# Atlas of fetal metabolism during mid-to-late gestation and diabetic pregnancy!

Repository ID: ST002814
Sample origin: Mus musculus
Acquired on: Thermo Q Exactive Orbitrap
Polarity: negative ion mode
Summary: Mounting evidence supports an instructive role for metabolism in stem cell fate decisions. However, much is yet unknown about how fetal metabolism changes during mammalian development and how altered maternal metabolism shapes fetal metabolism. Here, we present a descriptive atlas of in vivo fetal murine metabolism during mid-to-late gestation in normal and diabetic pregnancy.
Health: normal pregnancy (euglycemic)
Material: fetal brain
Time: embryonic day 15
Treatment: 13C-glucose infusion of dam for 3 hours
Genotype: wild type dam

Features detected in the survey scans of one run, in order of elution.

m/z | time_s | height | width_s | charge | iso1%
271.0597 | 471 | 8.1e4 | 27 | - | -
321.0648 | 471 | 6.0e4 | 15 | - | -
281.0442 | 471 | 5.9e4 | 18 | - | -
204.0502 | 471 | 5.8e4 | 15 | - | -
423.0288 | 471 | 5.2e4 | 24 | - | -
214.0142 | 471 | 4.9e4 | 15 | - | -
306.1043 | 471 | 4.5e4 | 15 | - | -
306.1287 | 471 | 4.4e4 | 27 | - | -
214.0826 | 471 | 4.1e4 | 12 | - | -
273.0666 | 471 | 3.7e4 | 18 | - | -
184.8937 | 471 | 3.4e4 | 21 | - | -
72.0076 | 471 | 2.5e4 | 27 | - | -
244.1016 | 474 | 1.1e5 | 30 | - | -
96.9782 | 474 | 1.0e5 | 33 | - | -
105.0646 | 474 | 9.9e4 | 24 | - | -
313.1275 | 474 | 9.0e4 | 18 | - | -
361.1005 | 474 | 7.6e4 | 18 | - | -
322.0679 | 474 | 5.8e4 | 12 | - | -
152.0008 | 474 | 5.5e4 | 21 | - | -
672.2065 | 474 | 5.1e4 | 24 | 1 | 61
250.0924 | 474 | 4.5e4 | 18 | - | -
337.1274 | 474 | 4.2e4 | 21 | - | -
820.2605 | 474 | 4.2e4 | 12 | 1 | 57
306.1463 | 474 | 4.1e4 | 21 | - | -
266.0405 | 474 | 3.4e4 | 33 | - | -
185.0556 | 474 | 3.3e4 | 24 | - | -
249.1489 | 474 | 3.0e4 | 24 | - | -
146.0680 | 477 | 1.6e5 | 18 | - | -
96.9932 | 477 | 1.6e5 | 12 | - | -
96.9578 | 477 | 1.6e5 | 18 | - | -
244.0684 | 477 | 1.5e5 | 18 | - | -
146.0522 | 477 | 1.2e5 | 21 | - | -
96.9712 | 477 | 1.0e5 | 24 | - | -
148.0022 | 477 | 1.0e5 | 21 | - | -
243.9602 | 477 | 9.6e4 | 24 | - | -
147.0540 | 477 | 9.1e4 | 18 | - | -
148.0562 | 477 | 9.1e4 | 18 | - | -
146.9994 | 477 | 9.1e4 | 21 | - | -
148.0048 | 477 | 8.1e4 | 15 | - | -
147.0019 | 477 | 7.9e4 | 21 | - | -
295.1047 | 477 | 7.4e4 | 15 | - | -
454.1254 | 477 | 5.8e4 | 24 | 1 | 48
294.1012 | 477 | 5.8e4 | 18 | - | -
148.0592 | 477 | 5.2e4 | 12 | - | -
287.1004 | 477 | 4.3e4 | 12 | - | -
819.2588 | 477 | 4.2e4 | 21 | - | -
512.1759 | 477 | 4.0e4 | 12 | - | -
317.0866 | 477 | 4.0e4 | 18 | - | -
182.1228 | 477 | 3.9e4 | 21 | - | -
182.0307 | 477 | 3.8e4 | 18 | - | -
209.0686 | 477 | 2.9e4 | 18 | - | -
292.0668 | 477 | 2.8e4 | 27 | - | -
95.9603 | 480 | 2.1e5 | 21 | - | -
332.1210 | 480 | 2.1e5 | 15 | 1 | 31
228.0632 | 480 | 1.9e5 | 18 | - | -
168.0267 | 480 | 1.7e5 | 27 | - | -
146.0367 | 480 | 1.4e5 | 21 | - | -
659.2294 | 480 | 1.3e5 | 15 | 1 | 42
247.0926 | 480 | 1.3e5 | 21 | - | -
98.9724 | 480 | 1.2e5 | 21 | - | -
146.0200 | 480 | 1.1e5 | 24 | - | -
548.1891 | 480 | 8.8e4 | 18 | - | -
226.0474 | 480 | 8.7e4 | 24 | - | -
245.0556 | 480 | 8.4e4 | 21 | - | -
695.2420 | 480 | 8.2e4 | 15 | 1 | 37
476.1635 | 480 | 8.0e4 | 18 | - | -
146.0347 | 480 | 7.8e4 | 21 | - | -
293.0985 | 480 | 6.7e4 | 18 | - | -
477.1668 | 480 | 6.6e4 | 15 | - | -
242.0788 | 480 | 6.6e4 | 21 | - | -
180.9508 | 480 | 6.0e4 | 30 | - | -
478.1699 | 480 | 5.9e4 | 15 | - | -
294.0503 | 480 | 5.7e4 | 18 | - | -
170.0330 | 480 | 5.0e4 | 27 | - | -
167.0337 | 480 | 4.3e4 | 18 | - | -
349.1192 | 480 | 3.6e4 | 18 | - | -
316.0831 | 480 | 3.2e4 | 22 | - | -
357.1325 | 480 | 3.1e4 | 22 | - | -
156.0655 | 480 | 2.8e4 | 19 | - | -
639.1967 | 480 | 2.6e4 | 12 | - | -
166.0281 | 483 | 1.7e5 | 19 | - | -
96.9936 | 483 | 1.5e5 | 21 | - | -
154.0258 | 483 | 1.2e5 | 24 | - | -
96.9792 | 483 | 1.0e5 | 19 | - | -
397.1285 | 483 | 9.2e4 | 28 | - | -
146.0320 | 483 | 8.5e4 | 21 | - | -
146.0704 | 483 | 8.2e4 | 15 | - | -
243.9535 | 483 | 7.7e4 | 15 | - | -
169.0298 | 483 | 6.6e4 | 27 | - | -
637.1907 | 483 | 5.8e4 | 18 | - | -
315.0798 | 483 | 3.8e4 | 27 | - | -
663.2422 | 483 | 2.8e4 | 12 | - | -
182.0855 | 483 | 2.6e4 | 24 | - | -
94.9902 | 483 | 2.3e4 | 28 | - | -
343.0896 | 486 | 9.6e4 | 22 | - | -
382.0995 | 486 | 5.0e4 | 19 | - | -
299.0545 | 486 | 4.8e4 | 19 | - | -
357.1536 | 486 | 4.3e4 | 15 | - | -
308.0617 | 486 | 4.2e4 | 16 | - | -
687.2244 | 486 | 2.9e4 | 12 | - | -
174.0496 | 489 | 2.0e5 | 25 | - | -
357.1057 | 489 | 2.0e5 | 19 | - | -
174.0268 | 489 | 1.9e5 | 25 | - | -
131.0528 | 489 | 1.4e5 | 25 | - | -
272.0532 | 489 | 1.1e5 | 19 | - | -
132.0690 | 489 | 1.1e5 | 16 | - | -
343.1261 | 489 | 8.9e4 | 19 | - | -
132.0114 | 489 | 8.2e4 | 22 | - | -
482.1197 | 489 | 7.9e4 | 12 | - | -
142.0495 | 489 | 7.6e4 | 46 | - | -
283.0971 | 489 | 5.8e4 | 28 | - | -
184.9324 | 489 | 3.8e4 | 86 | - | -
296.0814 | 489 | 3.6e4 | 12 | - | -
401.0143 | 489 | 3.5e4 | 12 | - | -
213.0158 | 489 | 3.2e4 | 12 | - | -
132.0081 | 489 | 2.4e4 | 16 | - | -
281.2478 | 489 | 2.3e4 | 53 | - | -
247.0385 | 489 | 2.0e4 | 13 | - | -
315.0950 | 493 | 1.6e5 | 22 | 1 | 29
196.0212 | 493 | 6.2e4 | 19 | - | -
236.0766 | 493 | 5.4e4 | 19 | - | -
301.0644 | 493 | 3.7e4 | 13 | - | -
116.0451 | 493 | 3.6e4 | 16 | - | -
89.0420 | 493 | 3.2e4 | 53 | - | -
324.0562 | 493 | 3.0e4 | 16 | - | -
392.0953 | 493 | 3.0e4 | 31 | - | -
131.9890 | 496 | 9.0e4 | 22 | - | -
132.0126 | 496 | 7.6e4 | 22 | - | -
341.1077 | 496 | 5.1e4 | 31 | - | -
171.0652 | 496 | 3.9e4 | 53 | - | -
133.0258 | 496 | 3.9e4 | 16 | - | -
243.0976 | 496 | 3.8e4 | 18 | - | -
374.0846 | 496 | 3.4e4 | 28 | - | -
326.1096 | 496 | 2.9e4 | 19 | - | -
304.0774 | 496 | 2.5e4 | 16 | - | -
321.0864 | 496 | 2.4e4 | 22 | - | -
171.1015 | 496 | 2.3e4 | 50 | - | -
385.0616 | 499 | 1.9e5 | 15 | - | -
305.0464 | 499 | 1.2e5 | 15 | - | -
354.0714 | 499 | 1.1e5 | 18 | - | -
306.0500 | 499 | 1.0e5 | 15 | - | -
131.0335 | 499 | 9.5e4 | 25 | - | -
159.0284 | 499 | 9.2e4 | 22 | - | -
318.0586 | 499 | 8.6e4 | 18 | - | -
154.0108 | 499 | 7.0e4 | 22 | - | -
620.1357 | 499 | 5.0e4 | 12 | - | -
670.1641 | 499 | 4.4e4 | 15 | - | -
296.0200 | 499 | 3.8e4 | 15 | - | -
498.1018 | 499 | 3.2e4 | 28 | - | -
94.9913 | 499 | 3.2e4 | 31 | - | -
319.0620 | 499 | 3.2e4 | 12 | - | -
157.0857 | 499 | 2.8e4 | 44 | - | -
357.0814 | 499 | 2.7e4 | 18 | - | -
213.0772 | 499 | 1.9e4 | 44 | - | -
349.0634 | 502 | 1.9e5 | 15 | - | -
274.1038 | 502 | 1.1e5 | 19 | - | -
206.0117 | 502 | 1.1e5 | 19 | - | -
162.0394 | 502 | 1.0e5 | 25 | - | -
162.0217 | 502 | 1.0e5 | 22 | - | -
307.0533 | 502 | 9.8e4 | 15 | - | -
478.0887 | 502 | 9.2e4 | 19 | - | -
248.9829 | 502 | 9.1e4 | 16 | - | -
659.1118 | 502 | 8.1e4 | 12 | - | -
558.0622 | 502 | 7.2e4 | 19 | - | -
549.0985 | 502 | 7.2e4 | 19 | - | -
191.0276 | 502 | 6.2e4 | 25 | - | -
191.0466 | 502 | 5.8e4 | 34 | - | -
194.0114 | 502 | 5.4e4 | 19 | - | -
191.0084 | 502 | 4.4e4 | 22 | - | -
321.0684 | 502 | 3.8e4 | 15 | - | -
208.0453 | 502 | 3.7e4 | 44 | - | -
165.0319 | 502 | 3.5e4 | 16 | - | -
481.0982 | 502 | 3.1e4 | 15 | - | -
364.9837 | 502 | 2.5e4 | 28 | - | -
195.9972 | 502 | 2.4e4 | 12 | - | -
209.0613 | 502 | 2.2e4 | 25 | - | -
186.1128 | 502 | 2.2e4 | 47 | - | -
129.0228 | 502 | 1.9e4 | 25 | - | -
346.0293 | 505 | 2.0e5 | 16 | - | -
280.1030 | 505 | 2.0e5 | 19 | - | -
130.0212 | 505 | 1.7e5 | 41 | - | -
409.0418 | 505 | 1.2e5 | 19 | - | -
192.9870 | 505 | 9.5e4 | 19 | - | -
337.0405 | 505 | 6.4e4 | 31 | - | -
390.9804 | 505 | 5.7e4 | 25 | - | -
80.9732 | 505 | 5.5e4 | 19 | - | -
408.0453 | 505 | 3.9e4 | 15 | - | -
149.0332 | 505 | 3.9e4 | 65 | - | -
391.0314 | 505 | 3.8e4 | 12 | - | -
304.0600 | 505 | 3.5e4 | 22 | - | -
372.9697 | 505 | 2.7e4 | 25 | - | -
225.0257 | 505 | 2.2e4 | 12 | - | -
144.0288 | 505 | 2.1e4 | 22 | - | -
166.0428 | 505 | 1.9e4 | 22 | - | -
119.0243 | 508 | 1.8e5 | 12 | - | -
495.0405 | 508 | 1.7e5 | 16 | - | -
427.0518 | 508 | 1.3e5 | 19 | - | -
182.9547 | 508 | 8.9e4 | 96 | - | -
224.0223 | 508 | 7.5e4 | 19 | - | -
190.9479 | 508 | 7.4e4 | 28 | - | -
203.0662 | 508 | 7.1e4 | 28 | - | -
362.0308 | 508 | 6.3e4 | 22 | - | -
190.9897 | 508 | 5.8e4 | 41 | - | -
260.0226 | 508 | 5.7e4 | 22 | - | -
191.0096 | 508 | 5.4e4 | 25 | - | -
355.0508 | 508 | 5.3e4 | 28 | - | -
498.0509 | 508 | 5.1e4 | 16 | - | -
147.0087 | 508 | 4.9e4 | 22 | - | -
789.1377 | 508 | 3.7e4 | 16 | - | -
425.0369 | 508 | 3.4e4 | 19 | - | -
128.9791 | 508 | 3.4e4 | 31 | - | -
208.9490 | 508 | 3.2e4 | 19 | - | -
191.0545 | 508 | 3.0e4 | 22 | - | -
498.0743 | 508 | 2.9e4 | 16 | - | -
129.0016 | 508 | 2.8e4 | 37 | - | -
404.9882 | 508 | 2.7e4 | 12 | - | -
291.0116 | 508 | 2.7e4 | 12 | - | -
382.9945 | 508 | 2.6e4 | 25 | - | -
94.9548 | 508 | 2.2e4 | 37 | - | -
312.0067 | 508 | 2.1e4 | 16 | - | -
598.0339 | 511 | 1.0e5 | 16 | - | -
144.0049 | 511 | 7.6e4 | 25 | - | -
191.0883 | 511 | 5.1e4 | 44 | - | -
146.9809 | 511 | 4.9e4 | 37 | - | -
191.0495 | 511 | 4.3e4 | 28 | - | -
147.0223 | 511 | 3.7e4 | 22 | - | -
327.0411 | 511 | 3.0e4 | 13 | - | -
345.0096 | 511 | 2.9e4 | 16 | - | -
208.9957 | 511 | 2.8e4 | 28 | - | -
238.1075 | 511 | 2.7e4 | 35 | - | -
150.9931 | 511 | 2.6e4 | 16 | - | -
601.0440 | 511 | 2.5e4 | 13 | - | -
317.1094 | 511 | 2.4e4 | 16 | - | -
152.9791 | 511 | 2.2e4 | 12 | - | -
209.1096 | 511 | 2.0e4 | 19 | - | -
94.9690 | 511 | 2.0e4 | 50 | - | -
246.9608 | 511 | 1.9e4 | 37 | - | -
533.0643 | 514 | 2.2e5 | 16 | 1 | 24
316.0333 | 514 | 2.1e5 | 19 | - | -
258.0377 | 514 | 2.1e5 | 19 | - | -
448.0029 | 514 | 1.8e5 | 19 | - | -
120.0278 | 514 | 1.8e5 | 13 | 1 | 16
611.0888 | 514 | 1.7e5 | 19 | - | -
853.0495 | 514 | 1.7e5 | 13 | 1 | 27
637.0561 | 514 | 1.6e5 | 13 | 1 | 21
166.0132 | 514 | 1.6e5 | 25 | - | -
628.0549 | 514 | 1.4e5 | 16 | 1 | 19
192.0168 | 514 | 1.2e5 | 19 | - | -
431.0374 | 514 | 9.8e4 | 19 | - | -
290.9669 | 514 | 9.5e4 | 22 | - | -
750.0561 | 514 | 8.0e4 | 13 | - | -
229.0820 | 514 | 7.8e4 | 25 | - | -
212.5062 | 514 | 6.9e4 | 19 | - | -
313.0031 | 514 | 6.3e4 | 34 | - | -
447.9895 | 514 | 5.9e4 | 22 | - | -
232.0094 | 514 | 5.3e4 | 16 | - | -
817.1077 | 514 | 5.3e4 | 13 | - | -
400.0544 | 514 | 5.2e4 | 19 | - | -
326.0375 | 514 | 5.2e4 | 19 | - | -
425.7913 | 514 | 4.7e4 | 19 | - | -
733.1052 | 514 | 4.4e4 | 16 | - | -
190.9500 | 514 | 3.6e4 | 19 | - | -
385.0508 | 514 | 3.5e4 | 28 | - | -
417.0510 | 514 | 3.4e4 | 16 | - | -
294.9924 | 514 | 3.4e4 | 28 | - | -
191.0902 | 514 | 3.1e4 | 22 | - | -
106.5057 | 514 | 3.1e4 | 16 | - | -
401.0046 | 514 | 2.7e4 | 16 | - | -
328.0445 | 514 | 2.6e4 | 13 | - | -
305.5425 | 514 | 2.5e4 | 16 | - | -
129.0571 | 514 | 2.2e4 | 41 | - | -
164.9537 | 514 | 1.9e4 | 37 | - | -
115.0490 | 517 | 2.1e5 | 31 | - | -
168.9894 | 517 | 1.8e5 | 19 | 1 | 15
193.0268 | 517 | 1.5e5 | 25 | - | -
171.0398 | 517 | 1.3e5 | 25 | - | -
73.0280 | 517 | 1.2e5 | 28 | - | -
503.9980 | 517 | 1.1e5 | 19 | - | -
189.0504 | 517 | 7.2e4 | 22 | - | -
426.0445 | 517 | 6.0e4 | 16 | - | -
191.9961 | 517 | 5.1e4 | 22 | - | -
364.0265 | 517 | 4.8e4 | 12 | - | -
117.0039 | 517 | 3.9e4 | 16 | - | -
319.0427 | 517 | 3.4e4 | 16 | - | -
339.0560 | 517 | 3.4e4 | 16 | - | -
134.9597 | 517 | 3.0e4 | 47 | - | -
131.0246 | 517 | 2.9e4 | 12 | - | -
116.9847 | 517 | 2.8e4 | 12 | - | -
293.1751 | 517 | 2.4e4 | 47 | - | -
616.1479 | 517 | 2.3e4 | 12 | - | -
230.9853 | 517 | 2.1e4 | 41 | - | -
105.9344 | 517 | 2.1e4 | 47 | - | -
151.0418 | 517 | 2.0e4 | 16 | - | -
243.0267 | 521 | 1.9e5 | 19 | - | -
253.0492 | 521 | 1.3e5 | 35 | - | -
351.0463 | 521 | 7.8e4 | 13 | - | -
589.0234 | 521 | 7.3e4 | 9 | - | -
202.0710 | 521 | 6.3e4 | 32 | - | -
150.0385 | 521 | 6.1e4 | 22 | - | -
146.9822 | 521 | 4.0e4 | 19 | - | -
147.0767 | 521 | 3.9e4 | 28 | - | -
74.0314 | 521 | 2.9e4 | 12 | - | -
192.0125 | 521 | 1.8e4 | 19 | - | -
567.0393 | 524 | 1.5e5 | 19 | - | -
708.0584 | 524 | 1.2e5 | 16 | - | -
464.0462 | 524 | 9.1e4 | 19 | - | -
849.0772 | 524 | 8.9e4 | 13 | - | -
312.0246 | 524 | 6.3e4 | 13 | - | -
323.0767 | 524 | 6.0e4 | 19 | - | -
888.1105 | 524 | 4.4e4 | 13 | - | -
990.0954 | 524 | 4.2e4 | 13 | - | -
730.0396 | 524 | 4.0e4 | 13 | - | -
330.0699 | 524 | 3.0e4 | 13 | - | -
332.0378 | 524 | 3.0e4 | 13 | - | -
177.9663 | 524 | 1.5e4 | 13 | - | -
161.9924 | 527 | 2.0e5 | 22 | - | -
398.1292 | 527 | 1.2e5 | 25 | 1 | 17
447.0941 | 527 | 8.5e4 | 22 | - | -
139.9981 | 527 | 7.0e4 | 19 | - | -
140.0325 | 527 | 6.2e4 | 22 | - | -
180.0032 | 527 | 5.3e4 | 19 | - | -
195.9682 | 527 | 5.2e4 | 19 | - | -
140.0238 | 527 | 5.0e4 | 19 | - | -
179.9904 | 527 | 4.1e4 | 16 | - | -
467.0895 | 527 | 3.4e4 | 13 | - | -
464.0953 | 527 | 3.1e4 | 16 | - | -
184.9532 | 527 | 2.5e4 | 32 | - | -
182.9779 | 527 | 2.3e4 | 28 | - | -
340.9964 | 530 | 1.6e5 | 16 | - | -
140.0297 | 530 | 1.5e5 | 22 | - | -
140.0031 | 530 | 1.3e5 | 16 | - | -
141.0075 | 530 | 1.2e5 | 19 | - | -
233.0770 | 530 | 1.2e5 | 22 | - | -
585.0506 | 530 | 1.1e5 | 16 | - | -
139.9879 | 530 | 1.0e5 | 22 | - | -
260.0881 | 530 | 9.8e4 | 19 | - | -
351.0987 | 530 | 8.8e4 | 22 | - | -
140.0210 | 530 | 7.3e4 | 19 | - | -
140.0012 | 530 | 6.4e4 | 22 | - | -
223.9931 | 530 | 5.9e4 | 19 | - | -
295.0803 | 530 | 5.1e4 | 16 | - | -
172.0238 | 530 | 4.9e4 | 28 | - | -
350.0485 | 530 | 4.0e4 | 19 | - | -
488.0573 | 530 | 4.0e4 | 13 | - | -
318.9769 | 530 | 3.3e4 | 13 | - | -
167.9959 | 533 | 1.9e5 | 19 | - | -
219.0611 | 533 | 1.8e5 | 16 | - | -
103.0296 | 533 | 1.4e5 | 16 | - | -
303.0937 | 533 | 1.1e5 | 16 | - | -
407.1059 | 533 | 9.5e4 | 10 | - | -
149.0262 | 533 | 9.1e4 | 13 | - | -
139.9647 | 533 | 7.3e4 | 22 | - | -
161.0076 | 533 | 6.7e4 | 19 | - | -
274.1401 | 533 | 5.3e4 | 16 | - | -
295.9654 | 533 | 4.6e4 | 13 | - | -
231.0264 | 533 | 3.6e4 | 13 | - | -
177.0393 | 533 | 2.7e4 | 59 | - | -
221.0591 | 536 | 2.1e5 | 16 | - | -
618.0018 | 536 | 1.7e5 | 12 | - | -
219.9770 | 536 | 1.6e5 | 22 | - | -
139.9912 | 536 | 1.6e5 | 25 | - | -
400.9883 | 536 | 1.6e5 | 12 | - | -
297.9545 | 536 | 1.6e5 | 16 | - | -
366.1078 | 536 | 1.4e5 | 9 | - | -
520.0250 | 536 | 1.3e5 | 12 | - | -
246.0723 | 536 | 9.3e4 | 16 | - | -
379.0678 | 536 | 9.2e4 | 12 | - | -
240.0174 | 536 | 9.0e4 | 22 | - | -
342.0560 | 536 | 8.5e4 | 12 | - | -
252.0383 | 536 | 5.2e4 | 19 | - | -
78.9763 | 536 | 2.6e4 | 25 | - | -
249.1487 | 536 | 2.3e4 | 47 | - | -
95.0039 | 536 | 2.0e4 | 56 | - | -
397.0781 | 539 | 1.9e5 | 16 | - | -
259.9699 | 539 | 1.7e5 | 16 | - | -
326.9878 | 539 | 1.6e5 | 12 | - | -
364.0641 | 539 | 1.5e5 | 12 | - | -
476.9831 | 539 | 1.3e5 | 16 | - | -
574.9598 | 539 | 1.3e5 | 12 | - | -
103.0022 | 539 | 1.3e5 | 22 | - | -
355.0093 | 539 | 1.2e5 | 16 | - | -
284.0217 | 539 | 1.2e5 | 12 | - | -
420.0203 | 539 | 1.1e5 | 15 | - | -
140.0170 | 539 | 9.8e4 | 25 | - | -
272.9232 | 539 | 9.6e4 | 19 | - | -
252.9235 | 539 | 9.0e4 | 12 | - | -
394.0663 | 539 | 8.0e4 | 19 | - | -
183.0299 | 539 | 7.7e4 | 47 | - | -
287.9940 | 539 | 7.2e4 | 12 | - | -
498.9656 | 539 | 7.2e4 | 12 | - | -
335.1005 | 539 | 6.1e4 | 12 | - | -
105.0178 | 539 | 5.9e4 | 60 | - | -
377.9204 | 539 | 5.6e4 | 15 | - | -
396.0814 | 539 | 5.6e4 | 16 | - | -
318.9872 | 539 | 4.1e4 | 31 | - | -
96.9615 | 539 | 3.9e4 | 22 | - | -
440.0326 | 539 | 3.6e4 | 16 | - | -
400.0405 | 539 | 2.7e4 | 22 | - | -
325.1834 | 539 | 2.3e4 | 38 | - | -
96.9586 | 542 | 2.0e5 | 25 | - | -
